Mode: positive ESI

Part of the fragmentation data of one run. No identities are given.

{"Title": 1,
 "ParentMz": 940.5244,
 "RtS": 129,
 "productMz": [226.9523, 288.9211, 398.8287, 445.0799, 502.3246, 524.3123, 599.5101, 621.4838, 621.5334, 622.4581, 622.4814, 745.4800, 745.5809, 745.6343, 746.4772, 747.3245, 747.4828, 778.5897, 779.5841, 782.5795, 782.6003, 783.5795, 784.4967, 804.5032, 804.5593, 804.6307, 804.6794, 805.5564, 805.5955, 806.5556, 806.5619, 806.5809, 872.5373, 873.5549, 873.5727, 940.5314],
 "relInt": [14, 4, 4, 6, 5, 4, 16, 39, 6, 3, 21, 40, 4, 5, 17, 4, 5, 24, 5, 8, 4, 5, 5, 4, 100, 5, 5, 51, 4, 5, 9, 9, 11, 6, 4, 38]}

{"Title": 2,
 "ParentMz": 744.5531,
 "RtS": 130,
 "productMz": [220.9336, 226.9495, 242.9303, 252.2660, 262.9212, 263.2406, 264.2630, 264.2734, 265.2738, 288.9173, 294.9439, 335.2174, 338.1682, 403.8879, 464.3065, 465.2897, 502.3318, 564.5436, 566.2283, 599.5103, 600.5007, 600.5378, 601.5157, 602.4984, 602.5192, 653.7695, 677.8436, 711.6848, 721.8875, 726.5839, 726.6026, 727.6003, 741.5289, 742.5440, 744.5515],
 "relInt": [2, 6, 2, 2, 3, 2, 5, 5, 3, 2, 2, 3, 2, 1, 2, 2, 2, 2, 2, 2, 12, 2, 4, 2, 2, 2, 2, 1, 2, 2, 1, 3, 7, 5, 100]}

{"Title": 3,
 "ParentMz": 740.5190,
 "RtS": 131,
 "productMz": [226.9552, 245.2308, 246.2281, 252.2638, 263.2405, 264.2688, 276.2763, 277.2676, 288.9242, 296.8671, 306.2832, 307.2826, 337.2680, 355.0329, 362.9243, 366.9920, 384.8629, 406.9099, 407.2928, 423.2844, 460.1242, 466.8748, 599.5032, 599.6014, 600.3662, 600.5020, 600.5386, 600.5452, 600.5819, 601.5102, 655.8181, 673.0853, 738.5788, 738.5884, 738.5974, 740.5204],
 "relInt": [14, 4, 4, 4, 18, 7, 11, 4, 4, 5, 6, 4, 4, 3, 7, 4, 3, 4, 4, 3, 3, 4, 100, 6, 4, 50, 5, 4, 6, 11, 3, 3, 6, 7, 5, 58]}

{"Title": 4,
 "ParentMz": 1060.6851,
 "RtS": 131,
 "productMz": [226.9504, 226.9640, 226.9790, 242.9219, 300.2883, 620.5945, 621.4826, 638.5394, 638.6107, 638.6709, 638.6887, 638.7202, 638.7384, 639.6129, 640.6206, 745.4558, 745.4751, 778.5745, 778.6577, 784.4929, 785.4814, 804.4506, 804.5483, 805.5297, 805.5543, 805.5745, 855.4957, 872.5338, 873.5343, 898.6303, 898.6660, 899.6439, 899.6573, 900.6431, 1060.6703, 1060.6960],
 "relInt": [21, 5, 5, 4, 13, 6, 5, 5, 100, 10, 9, 5, 4, 59, 9, 5, 6, 8, 4, 4, 3, 3, 20, 7, 10, 6, 4, 8, 3, 10, 4, 14, 10, 6, 4, 5]}

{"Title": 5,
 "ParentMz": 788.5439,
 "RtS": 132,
 "productMz": [198.9558, 200.9482, 216.9223, 220.9336, 226.9501, 242.9214, 263.2352, 300.9232, 337.2835, 362.9218, 424.8967, 445.8258, 569.3874, 599.5082, 603.5394, 603.5654, 604.5397, 605.5514, 609.4631, 621.4827, 622.4898, 643.8130, 652.8667, 692.8271, 740.4231, 784.5656, 784.5850, 785.4668, 785.4867, 785.5296, 785.5803, 785.6312, 785.9166, 786.5684, 786.6024, 788.5392],
 "relInt": [3, 4, 4, 4, 21, 8, 4, 4, 3, 3, 3, 4, 3, 3, 32, 7, 17, 5, 4, 6, 4, 4, 3, 3, 3, 20, 21, 4, 3, 5, 100, 5, 4, 9, 13, 7]}

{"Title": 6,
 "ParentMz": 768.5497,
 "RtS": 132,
 "productMz": [198.9555, 226.9534, 226.9679, 242.9284, 256.9663, 263.2365, 288.9126, 294.8782, 294.9242, 306.9078, 319.9509, 325.2132, 332.8464, 356.9131, 397.8622, 418.9184, 429.8896, 430.8995, 440.9550, 465.2474, 490.3246, 528.8323, 570.8273, 583.4769, 588.5028, 599.4955, 599.5115, 600.4976, 621.4875, 663.4934, 701.7783, 733.7052, 766.5181, 766.5829, 766.7124, 768.5452],
 "relInt": [4, 9, 7, 8, 6, 3, 5, 3, 3, 3, 3, 3, 3, 3, 3, 3, 3, 3, 5, 3, 3, 4, 3, 6, 3, 18, 15, 9, 6, 4, 3, 3, 4, 100, 7, 30]}

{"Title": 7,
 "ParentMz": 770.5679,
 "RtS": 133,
 "productMz": [200.9463, 220.9344, 221.1362, 226.9502, 244.9410, 256.9680, 284.9554, 294.8769, 350.8862, 362.9290, 366.9192, 368.8383, 373.2862, 390.8703, 398.8434, 413.9177, 430.9140, 446.7758, 468.8704, 498.8404, 520.4646, 522.8218, 576.8964, 587.4879, 599.5052, 599.5561, 600.5016, 600.5173, 621.4760, 685.7419, 745.4722, 767.5823, 768.5262, 768.5562, 768.5834, 770.5746],
 "relInt": [2, 2, 2, 9, 2, 3, 4, 1, 2, 3, 2, 1, 3, 1, 2, 2, 2, 1, 1, 2, 2, 2, 1, 2, 7, 2, 2, 4, 2, 2, 2, 12, 2, 8, 4, 100]}

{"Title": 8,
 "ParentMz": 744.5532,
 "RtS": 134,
 "productMz": [216.9313, 219.2145, 226.9524, 252.2844, 256.9685, 262.2514, 264.2697, 265.2545, 281.1864, 281.9005, 282.2851, 300.9196, 324.9013, 328.9035, 348.9329, 355.8063, 398.8919, 405.1775, 454.9572, 461.2057, 462.2162, 465.2336, 512.8965, 540.8831, 600.5085, 601.5077, 612.3735, 627.8505, 677.1822, 681.4490, 684.0553, 689.5595, 694.8523, 726.5841, 741.5323, 744.5504],
 "relInt": [6, 5, 31, 7, 5, 5, 44, 6, 5, 5, 8, 7, 6, 5, 5, 5, 5, 7, 5, 67, 6, 26, 5, 6, 8, 12, 5, 11, 5, 8, 5, 5, 7, 17, 6, 100]}

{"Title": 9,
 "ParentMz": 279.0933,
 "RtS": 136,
 "productMz": [195.0006, 199.0378, 201.0451, 202.0490, 202.9770, 203.0010, 204.0011, 205.0125, 206.1099, 206.8996, 216.7961, 219.0579, 222.2051, 222.9313, 233.1482, 233.9928, 234.0162, 235.1698, 237.0350, 238.0472, 239.0544, 241.0015, 245.1279, 250.0730, 250.1747, 251.9138, 263.2316, 279.0936],
 "relInt": [2, 3, 23, 3, 1, 2, 2, 2, 1, 1, 1, 12, 2, 1, 2, 2, 1, 2, 2, 2, 2, 2, 2, 1, 1, 2, 2, 100]}

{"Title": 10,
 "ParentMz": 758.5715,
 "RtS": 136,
 "productMz": [226.9506, 242.9254, 243.9454, 262.9261, 276.2666, 277.2673, 282.8876, 301.2125, 325.2104, 349.8600, 351.1468, 380.9272, 385.3098, 392.8552, 401.7434, 407.8601, 415.2173, 439.2206, 439.2417, 461.1898, 480.2428, 481.2420, 504.2514, 511.2455, 521.2821, 552.9783, 558.5377, 624.8614, 626.2240, 709.8459, 738.6082, 739.6132, 743.0203, 756.5458, 756.5632, 758.5675],
 "relInt": [14, 4, 2, 3, 8, 3, 3, 3, 3, 2, 2, 2, 3, 2, 2, 2, 5, 4, 2, 3, 6, 2, 5, 3, 3, 2, 3, 3, 2, 3, 4, 3, 2, 11, 12, 100]}

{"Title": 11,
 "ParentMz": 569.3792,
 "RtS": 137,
 "productMz": [200.1777, 200.9516, 226.9492, 227.9577, 229.0340, 249.9617, 252.9572, 269.0666, 270.2820, 288.9257, 293.3175, 295.2227, 305.9806, 334.8210, 336.8914, 353.2468, 362.9142, 366.9163, 371.2290, 394.9455, 416.8874, 421.8027, 431.2784, 437.1855, 451.8020, 453.3018, 489.7994, 495.2708, 497.4586, 499.2899, 499.8857, 514.5758, 523.8506, 523.9067, 567.3541, 569.3814],
 "relInt": [7, 6, 24, 7, 8, 6, 6, 8, 7, 8, 6, 9, 7, 7, 5, 6, 9, 6, 12, 6, 6, 6, 10, 10, 5, 8, 15, 8, 6, 11, 6, 8, 6, 6, 14, 100]}

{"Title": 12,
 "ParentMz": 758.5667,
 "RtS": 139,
 "productMz": [226.9518, 301.2137, 415.2241, 437.2051, 439.2245, 440.2290, 480.2462, 496.3355, 497.3442, 504.2442, 575.4969, 575.5114, 717.4332, 738.4982, 758.5710],
 "relInt": [1, 2, 1, 1, 2, 1, 1, 1, 1, 2, 1, 1, 1, 1, 100]}

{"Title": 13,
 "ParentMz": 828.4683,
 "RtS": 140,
 "productMz": [226.9514, 227.9529, 288.9171, 301.2115, 325.2135, 415.2209, 430.9103, 437.2161, 439.2259, 478.3175, 480.2310, 481.2392, 482.2590, 504.2469, 505.2482, 575.5069, 597.5034, 599.4941, 696.8389, 716.5416, 717.4483, 760.4887, 760.5715, 760.5801, 760.5897, 760.6172, 761.4918, 761.5374, 762.4810, 762.5024, 780.5616, 806.4648, 826.5701, 828.4770],
 "relInt": [6, 2, 4, 4, 3, 4, 2, 2, 10, 2, 4, 2, 4, 8, 2, 5, 3, 3, 2, 3, 3, 100, 4, 4, 4, 2, 44, 6, 8, 8, 8, 2, 4, 41]}

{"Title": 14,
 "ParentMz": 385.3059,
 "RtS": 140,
 "productMz": [204.1826, 205.0695, 212.0663, 213.0528, 214.9877, 220.1811, 221.1498, 223.0159, 225.9240, 231.9903, 232.9052, 233.9975, 241.1917, 244.0123, 246.1019, 246.2308, 250.1893, 260.9280, 263.2365, 264.2409, 265.2447, 269.2838, 278.1681, 282.0752, 283.8649, 286.9320, 304.9131, 322.3128, 327.0931, 334.7314, 338.3406, 366.0840, 368.6924, 371.2423, 383.3378, 385.3030],
 "relInt": [11, 12, 9, 9, 10, 10, 10, 10, 10, 9, 10, 12, 12, 9, 9, 22, 10, 17, 11, 10, 10, 10, 9, 10, 13, 10, 10, 10, 11, 11, 19, 10, 14, 10, 10, 100]}

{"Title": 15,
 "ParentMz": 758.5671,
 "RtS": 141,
 "productMz": [226.9501, 236.1517, 239.2436, 301.2095, 313.2771, 415.2213, 439.2222, 478.3233, 480.2535, 496.3405, 498.3798, 502.3369, 504.2427, 575.5061, 717.4500, 758.5703],
 "relInt": [1, 1, 1, 1, 1, 1, 1, 1, 1, 1, 2, 1, 1, 1, 1, 100]}

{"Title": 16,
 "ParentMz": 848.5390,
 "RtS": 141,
 "productMz": [220.9450, 226.9514, 263.2224, 288.9296, 305.8842, 439.2115, 447.8507, 465.2380, 477.1862, 478.3315, 575.3511, 575.5082, 576.5021, 576.5560, 597.4822, 598.4804, 598.5106, 599.4990, 602.9247, 651.6771, 721.4792, 722.4821, 723.4824, 745.4566, 760.4948, 761.4888, 780.5532, 780.7697, 781.5076, 781.5596, 782.5627, 794.3114, 825.7940, 828.4355, 846.4802, 848.5394],
 "relInt": [3, 18, 3, 4, 3, 3, 3, 6, 3, 3, 4, 30, 10, 3, 65, 15, 3, 6, 3, 3, 47, 19, 6, 4, 15, 6, 100, 4, 4, 42, 12, 4, 3, 3, 3, 67]}

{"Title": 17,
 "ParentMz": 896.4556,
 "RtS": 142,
 "productMz": [198.9507, 226.9539, 242.9235, 242.9294, 288.9193, 294.0856, 392.8946, 430.9116, 439.2216, 480.2450, 492.8789, 569.3653, 575.4978, 586.8531, 597.4844, 598.4958, 722.4788, 760.4890, 760.5409, 761.4844, 761.5257, 762.4871, 776.4584, 780.5210, 780.5585, 781.5582, 826.3308, 828.4744, 828.5016, 848.6536, 850.5052, 875.6420, 894.4339, 894.5345, 894.6539, 896.4523],
 "relInt": [8, 38, 13, 13, 10, 7, 5, 5, 5, 6, 5, 5, 6, 6, 10, 7, 7, 100, 9, 45, 16, 13, 7, 9, 17, 9, 5, 5, 6, 5, 6, 5, 5, 6, 5, 20]}

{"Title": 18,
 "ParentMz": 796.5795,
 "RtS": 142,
 "productMz": [198.9549, 200.9505, 226.9521, 226.9863, 267.9277, 272.9588, 281.9004, 294.9201, 298.9706, 320.8825, 325.2145, 362.9221, 479.8815, 503.7195, 518.4516, 575.4947, 585.8544, 597.5149, 598.7933, 612.8002, 657.5758, 666.6537, 693.6233, 754.4922, 760.4922, 761.4894, 780.5490, 780.5749, 782.5692, 787.4716, 793.5770, 793.6025, 794.5840, 794.5905, 794.6168, 796.5908],
 "relInt": [14, 24, 80, 17, 14, 11, 11, 14, 13, 13, 23, 15, 13, 12, 16, 14, 11, 16, 11, 15, 18, 16, 15, 12, 59, 50, 18, 18, 14, 11, 12, 31, 16, 23, 18, 100]}

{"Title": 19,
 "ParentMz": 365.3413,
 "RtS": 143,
 "productMz": [195.1053, 195.1288, 196.9593, 197.1290, 217.1095, 217.8748, 218.8683, 226.9523, 226.9768, 229.0989, 232.9145, 244.9290, 245.2262, 263.2266, 263.2415, 263.2762, 264.9505, 280.9092, 294.8874, 295.9531, 298.0027, 303.8982, 316.8642, 319.8907, 321.9062, 323.9611, 331.1366, 337.1893, 338.9372, 339.9017, 346.8229, 350.1807, 354.9060, 362.2251, 363.2239, 363.2660],
 "relInt": [14, 11, 18, 21, 15, 12, 38, 100, 11, 14, 12, 14, 16, 15, 11, 13, 13, 16, 11, 27, 12, 12, 11, 11, 11, 12, 15, 14, 15, 13, 11, 13, 17, 11, 17, 11]}

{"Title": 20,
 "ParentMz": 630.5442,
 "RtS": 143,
 "productMz": [202.1273, 213.0148, 220.9495, 226.9509, 226.9652, 246.0539, 255.9117, 278.9576, 282.8780, 284.9104, 284.9438, 288.9178, 294.9242, 301.2062, 310.9085, 354.9839, 358.9114, 361.1043, 368.9570, 414.9362, 435.8959, 439.2139, 453.9016, 457.8842, 467.9039, 480.9129, 491.9157, 494.8365, 514.8189, 516.9085, 529.9084, 554.0732, 569.3630, 570.3857, 610.9614, 630.5467],
 "relInt": [6, 9, 7, 26, 7, 6, 6, 6, 6, 7, 10, 15, 7, 11, 7, 6, 6, 8, 7, 7, 7, 6, 8, 7, 7, 7, 6, 6, 6, 6, 6, 6, 9, 7, 6, 100]}

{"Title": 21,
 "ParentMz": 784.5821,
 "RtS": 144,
 "productMz": [226.9534, 502.3205, 520.3425, 780.5452, 781.5600, 782.5712, 782.6647, 782.7089, 784.5859],
 "relInt": [2, 2, 2, 2, 5, 59, 2, 1, 100]}

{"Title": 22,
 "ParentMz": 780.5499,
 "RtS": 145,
 "productMz": [198.9558, 226.9510, 239.2335, 294.9460, 330.9544, 398.8318, 424.8121, 465.2359, 502.3294, 504.3365, 520.3435, 575.5096, 575.5538, 576.4944, 576.5187, 576.5339, 597.4827, 598.4698, 598.4916, 599.4835, 626.1897, 721.4928, 722.4706, 778.5586, 778.5980, 780.5540],
 "relInt": [2, 15, 2, 2, 3, 3, 2, 3, 6, 2, 5, 19, 3, 3, 5, 4, 34, 6, 10, 2, 2, 4, 2, 4, 4, 100]}

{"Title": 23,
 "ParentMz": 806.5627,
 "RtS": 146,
 "productMz": [226.9525, 228.9601, 242.9249, 278.9018, 284.9557, 336.9055, 378.8880, 415.2997, 465.2372, 492.8824, 524.8705, 534.8699, 534.8862, 541.8589, 598.4945, 599.5093, 600.4987, 601.4935, 601.5240, 602.5251, 621.4888, 622.4818, 622.5015, 623.4945, 623.5538, 624.5083, 626.5157, 718.8142, 721.4909, 745.4819, 747.4804, 747.5131, 804.5465, 804.5842, 804.6201, 806.5723],
 "relInt": [23, 3, 5, 4, 3, 3, 3, 5, 5, 6, 3, 3, 3, 4, 4, 12, 5, 4, 25, 12, 13, 4, 3, 31, 3, 11, 5, 4, 3, 3, 8, 4, 37, 9, 6, 100]}

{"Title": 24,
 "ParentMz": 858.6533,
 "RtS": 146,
 "productMz": [198.9577, 216.9284, 226.9414, 226.9537, 227.9546, 234.9491, 242.9112, 260.9257, 272.9480, 284.9574, 288.9244, 384.8679, 423.3069, 436.8795, 469.3346, 480.8430, 502.3341, 505.8209, 527.1071, 600.8029, 623.5020, 643.1042, 645.7390, 745.4739, 749.2549, 786.5081, 786.8318, 787.5103, 794.8461, 804.5528, 806.5472, 811.4412, 840.6341, 840.6722, 841.6544, 858.6555],
 "relInt": [28, 25, 49, 70, 16, 12, 12, 20, 14, 16, 21, 11, 12, 14, 14, 14, 13, 11, 11, 13, 16, 12, 11, 13, 13, 15, 17, 13, 16, 20, 17, 11, 100, 57, 42, 56]}

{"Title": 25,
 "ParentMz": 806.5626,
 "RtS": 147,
 "productMz": [198.9514, 226.9508, 226.9929, 242.9307, 294.9354, 356.9092, 408.9215, 415.2921, 416.2937, 416.3084, 447.3423, 465.2611, 467.2552, 494.8842, 513.8610, 546.7611, 575.5037, 599.5008, 600.5129, 601.5164, 601.5535, 602.5240, 603.5236, 621.4836, 621.5332, 622.4882, 623.4972, 623.5397, 624.5016, 625.4903, 634.8660, 747.4791, 747.5135, 748.4988, 804.5531, 806.5674],
 "relInt": [5, 32, 2, 5, 5, 2, 5, 6, 7, 4, 3, 4, 6, 3, 4, 4, 2, 8, 3, 19, 4, 12, 5, 11, 3, 6, 30, 10, 19, 3, 3, 7, 7, 8, 26, 100]}

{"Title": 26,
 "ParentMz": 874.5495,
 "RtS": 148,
 "productMz": [226.9511, 243.9442, 262.9223, 274.1225, 284.9595, 362.9231, 395.3270, 465.2379, 548.7889, 561.5535, 581.3834, 601.5127, 621.4893, 623.5089, 623.5328, 624.5065, 625.5044, 648.8431, 692.9242, 745.4730, 747.4866, 748.4631, 748.5029, 750.0667, 804.5583, 805.5367, 805.5900, 806.5676, 807.5707, 808.5555, 808.5722, 827.6735, 872.5370, 872.5936, 872.6138, 874.5528],
 "relInt": [90, 17, 14, 34, 15, 23, 14, 12, 13, 13, 13, 50, 23, 82, 26, 37, 21, 13, 15, 33, 50, 17, 37, 18, 22, 16, 13, 100, 38, 12, 14, 12, 28, 21, 12, 89]}

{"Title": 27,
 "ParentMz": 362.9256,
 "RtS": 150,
 "productMz": [194.9771, 196.9421, 197.1505, 198.2310, 200.9185, 200.9559, 208.9126, 214.9316, 220.9473, 226.9528, 227.9095, 234.9280, 236.8772, 242.8659, 245.0153, 249.2289, 250.1747, 262.9410, 264.9481, 266.8902, 267.8939, 277.8797, 279.8992, 281.9107, 294.8874, 303.9195, 305.2018, 312.2379, 322.9562, 331.3400, 334.9583, 336.9139, 336.9336, 336.9842, 347.2507, 361.2963],
 "relInt": [15, 19, 20, 17, 15, 21, 19, 17, 14, 100, 18, 14, 14, 22, 18, 18, 17, 17, 15, 15, 19, 14, 14, 15, 24, 17, 15, 18, 16, 15, 14, 18, 21, 18, 15, 15]}

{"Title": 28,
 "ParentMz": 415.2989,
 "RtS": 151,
 "productMz": [200.9511, 220.9328, 238.8816, 250.9138, 255.8627, 255.9705, 257.1720, 263.9374, 272.9006, 272.9891, 279.9377, 280.8916, 288.9217, 298.9363, 299.9297, 301.1439, 301.9213, 317.9497, 319.8907, 324.8655, 329.8759, 331.2202, 333.3577, 341.2182, 369.2835, 370.9120, 371.1921, 377.3117, 378.3399, 385.1562, 397.3830, 398.3723, 400.3301, 405.2889, 413.2664, 415.3013],
 "relInt": [20, 16, 11, 10, 11, 10, 15, 10, 17, 12, 12, 21, 11, 14, 11, 18, 11, 11, 12, 11, 12, 12, 11, 12, 11, 13, 14, 22, 14, 11, 11, 12, 12, 11, 49, 100]}

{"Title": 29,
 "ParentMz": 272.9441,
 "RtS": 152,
 "productMz": [195.0476, 197.0774, 201.0493, 206.9591, 208.0462, 214.1154, 217.0193, 217.9584, 219.0332, 231.1773, 233.0594, 237.2401, 242.2079, 244.1223, 245.0033, 253.1885, 255.2412, 256.2645, 256.2767],
 "relInt": [46, 71, 59, 34, 32, 41, 71, 100, 34, 78, 49, 68, 56, 73, 61, 51, 68, 59, 46]}

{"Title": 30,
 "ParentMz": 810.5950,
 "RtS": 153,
 "productMz": [216.9300, 226.9510, 226.9802, 246.9491, 253.9466, 271.2795, 288.9243, 347.7786, 351.3792, 362.9288, 366.8811, 370.8671, 384.8549, 398.8906, 408.9181, 410.8817, 414.8676, 415.2926, 419.3069, 419.3304, 422.8849, 429.9214, 439.8044, 462.2907, 465.9183, 486.8408, 502.3244, 502.3300, 512.7335, 512.7985, 624.5138, 625.5147, 636.8232, 807.5709, 808.5810, 810.5963],
 "relInt": [2, 13, 2, 3, 1, 1, 3, 2, 1, 3, 1, 2, 2, 2, 2, 2, 2, 7, 2, 5, 2, 1, 1, 1, 1, 1, 3, 3, 2, 3, 2, 1, 2, 4, 3, 100]}

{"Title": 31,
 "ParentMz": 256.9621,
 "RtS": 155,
 "productMz": [197.1333, 198.9882, 199.1545, 200.1863, 200.8887, 214.2140, 214.8732, 215.0393, 226.2071, 234.0888, 240.1444, 240.1966, 255.2103, 255.2289],
 "relInt": [10, 17, 10, 6, 7, 22, 11, 15, 19, 14, 11, 13, 100, 14]}

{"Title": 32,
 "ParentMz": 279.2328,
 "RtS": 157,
 "productMz": [195.1374, 197.0065, 199.0422, 201.0458, 201.0710, 202.0120, 202.0446, 202.9976, 203.0271, 204.0033, 205.0114, 205.0322, 205.1682, 208.1699, 210.9109, 211.1377, 215.8977, 219.0583, 219.2077, 219.8836, 220.0575, 220.0662, 220.9313, 222.9404, 235.1627, 237.9079, 238.0543, 238.0708, 243.2095, 247.0875, 248.8762, 252.9061, 253.9393, 253.9661, 259.1815, 261.2212],
 "relInt": [10, 9, 12, 100, 14, 9, 7, 11, 9, 8, 14, 8, 8, 10, 6, 7, 13, 58, 9, 13, 25, 27, 7, 8, 8, 7, 6, 7, 7, 10, 7, 8, 8, 12, 8, 6]}

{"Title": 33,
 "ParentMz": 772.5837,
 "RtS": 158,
 "productMz": [220.9347, 226.9506, 226.9698, 242.9217, 258.9524, 268.8544, 288.9163, 288.9224, 294.9426, 362.9341, 377.8904, 408.9188, 426.9154, 431.8603, 457.9857, 465.8919, 466.8704, 489.0611, 493.2407, 498.9020, 502.3254, 510.3352, 510.3598, 512.8228, 568.8431, 577.8459, 591.3398, 669.7969, 679.8219, 697.7884, 713.2637, 725.3630, 731.4858, 764.0221, 766.3087, 772.5853],
 "relInt": [1, 2, 1, 1, 1, 1, 2, 2, 1, 1, 1, 1, 1, 1, 1, 1, 1, 1, 1, 2, 1, 1, 1, 1, 1, 2, 1, 1, 1, 1, 1, 1, 1, 1, 1, 100]}

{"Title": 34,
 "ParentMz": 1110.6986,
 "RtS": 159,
 "productMz": [226.9515, 283.0187, 283.0501, 362.9266, 445.0716, 446.0710, 447.0750, 688.6223, 688.6624, 689.6221, 689.6302, 706.6291, 706.6578, 948.6708, 949.6558, 950.6642, 1110.7076],
 "relInt": [7, 24, 2, 2, 100, 13, 6, 17, 3, 6, 6, 3, 3, 17, 11, 7, 64]}

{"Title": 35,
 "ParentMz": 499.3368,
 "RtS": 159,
 "productMz": [222.1252, 225.8895, 226.9387, 226.9534, 227.9534, 228.9599, 244.9745, 251.0787, 256.8971, 265.8683, 270.9544, 278.8967, 283.1724, 284.1797, 297.0522, 310.9193, 314.9803, 322.9947, 328.9618, 350.2418, 356.9333, 376.9150, 386.8916, 410.7558, 439.3089, 440.3112, 453.9749, 467.3128, 467.3176, 480.2988, 481.2621, 481.3353, 481.3752, 497.2575, 497.3172, 499.3411],
 "relInt": [14, 16, 22, 82, 13, 22, 17, 15, 13, 13, 14, 21, 31, 13, 20, 14, 22, 15, 15, 14, 16, 14, 13, 16, 34, 21, 18, 88, 100, 15, 14, 69, 20, 49, 44, 28]}

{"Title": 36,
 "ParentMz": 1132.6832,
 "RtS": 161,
 "productMz": [200.9646, 226.9494, 242.9338, 269.9524, 288.9230, 294.9393, 317.2131, 334.9247, 386.2054, 413.2789, 419.8808, 441.2503, 467.0358, 528.8526, 666.8170, 706.6104, 706.6641, 734.6525, 758.5524, 933.6413, 940.3327, 950.6034, 958.7957, 1006.5893, 1035.7279, 1039.8802, 1047.9620, 1061.5894, 1073.8494, 1075.3549, 1076.7760, 1088.0726, 1110.0521, 1111.8687, 1127.3324, 1132.6921],
 "relInt": [3, 34, 3, 3, 4, 4, 2, 3, 2, 3, 2, 2, 3, 3, 2, 3, 2, 3, 3, 2, 4, 2, 2, 4, 2, 3, 2, 3, 2, 2, 2, 3, 2, 3, 3, 100]}

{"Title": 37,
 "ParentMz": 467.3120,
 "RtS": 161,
 "productMz": [194.9407, 201.1622, 226.9501, 229.8525, 248.8617, 248.9003, 249.0694, 258.9007, 262.9192, 283.1776, 288.9608, 290.1929, 290.8974, 292.9165, 327.9159, 329.2435, 332.9525, 338.0022, 350.9402, 352.8855, 353.9060, 355.9218, 360.3106, 395.3684, 395.8830, 400.1464, 402.8917, 403.2052, 407.9003, 411.3548, 418.8463, 426.2536, 429.3312, 450.9076, 465.3865, 467.3117],
 "relInt": [10, 10, 33, 10, 11, 11, 11, 9, 39, 100, 15, 11, 13, 15, 10, 21, 11, 10, 10, 13, 13, 10, 11, 17, 10, 11, 11, 11, 10, 11, 12, 10, 10, 11, 12, 16]}

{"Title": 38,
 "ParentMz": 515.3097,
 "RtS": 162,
 "productMz": [194.9706, 206.1033, 209.0830, 222.8582, 226.9500, 234.9272, 241.9459, 242.9236, 244.9122, 256.9830, 269.8763, 272.9815, 273.9485, 292.8667, 294.8742, 304.2372, 310.0481, 322.0215, 327.2052, 328.2043, 358.9027, 380.9498, 387.8467, 393.8557, 398.8857, 428.8175, 432.8931, 446.9117, 446.9829, 453.8131, 457.2556, 461.3235, 467.8765, 487.9445, 487.9885, 498.8013],
 "relInt": [22, 24, 25, 23, 100, 41, 25, 69, 23, 21, 22, 23, 22, 22, 28, 24, 22, 24, 30, 40, 21, 25, 31, 24, 28, 23, 35, 23, 23, 31, 26, 24, 23, 22, 27, 23]}

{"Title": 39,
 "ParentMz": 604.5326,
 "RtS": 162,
 "productMz": [216.9236, 216.9381, 226.9509, 227.9580, 231.1261, 242.9284, 244.9519, 249.0018, 255.0993, 284.9828, 288.9138, 293.9943, 294.0310, 306.2835, 308.1776, 313.7302, 338.9823, 343.1494, 355.1714, 359.8720, 382.8105, 392.9401, 420.9166, 423.8827, 430.9249, 433.2765, 465.3270, 466.8506, 472.1644, 504.8642, 507.8811, 517.7759, 536.8519, 536.9760, 582.7129, 604.5299],
 "relInt": [19, 8, 44, 9, 8, 19, 15, 8, 8, 10, 16, 9, 9, 21, 11, 9, 9, 11, 8, 9, 8, 8, 10, 14, 9, 9, 9, 9, 10, 14, 12, 14, 15, 9, 9, 100]}

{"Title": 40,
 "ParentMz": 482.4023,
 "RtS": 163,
 "productMz": [202.0925, 216.1339, 218.9505, 230.9158, 256.2277, 256.9977, 272.9714, 283.1768, 284.1768, 288.9180, 288.9373, 294.9373, 300.8901, 329.8870, 334.0064, 334.8104, 340.2094, 344.8387, 345.2396, 345.9738, 347.8871, 362.9043, 381.7958, 381.8766, 394.8268, 436.8047, 438.2199, 447.3870, 449.2643, 453.8509, 455.8653, 459.3168, 465.2643, 470.4196, 471.8030, 482.3969],
 "relInt": [4, 5, 9, 9, 4, 6, 5, 100, 15, 8, 5, 4, 6, 4, 6, 9, 5, 5, 5, 5, 5, 5, 5, 5, 5, 5, 5, 6, 5, 5, 6, 6, 5, 5, 7, 10]}
